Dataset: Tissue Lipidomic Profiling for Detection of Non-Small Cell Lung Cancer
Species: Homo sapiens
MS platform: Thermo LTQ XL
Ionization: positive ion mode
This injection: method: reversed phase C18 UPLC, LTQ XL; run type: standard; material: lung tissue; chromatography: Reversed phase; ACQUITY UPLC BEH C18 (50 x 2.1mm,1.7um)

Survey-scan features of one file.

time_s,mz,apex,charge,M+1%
551,57.8347,2.0e4,-,-
551,283.7357,1.9e4,-,-
551,199.2373,1.2e4,-,-
551,1076.0254,9.0e3,1,93
551,796.9405,8.9e3,-,-
551,60.0581,7.8e3,-,-
551,134.6305,6.7e3,-,-
551,437.3412,5.8e3,-,-
551,332.1475,5.7e3,-,-
551,967.1963,5.3e3,-,-
551,622.4655,4.5e3,-,-
551,563.5131,4.5e3,-,-
551,315.8213,4.5e3,-,-
551,196.1528,4.5e3,-,-
551,88.5502,4.3e3,-,-
551,606.5562,3.8e3,-,-
551,189.3413,3.8e3,-,-
551,199.2293,3.5e3,-,-
551,53.5481,3.3e3,-,-
551,180.0793,3.3e3,-,-
551,197.4115,2.9e3,-,-
551,58.6166,2.9e3,-,-
551,189.3163,2.6e3,-,-
551,68.7792,2.6e3,-,-
551,177.1009,2.5e3,-,-
551,282.9269,2.5e3,-,-
551,189.3599,2.5e3,-,-
551,189.3649,2.5e3,-,-
551,281.3204,2.5e3,-,-
551,189.3135,2.4e3,-,-
551,189.3239,2.3e3,-,-
554,538.4976,3.0e4,1,22
554,609.5671,1.6e4,1,40
554,538.5514,1.1e4,-,-
554,502.4872,5.6e3,-,-
554,619.0077,5.6e3,-,-
554,520.5145,5.4e3,-,-
554,329.2853,4.9e3,-,-
554,70.9343,4.9e3,-,-
554,538.6014,4.8e3,-,-
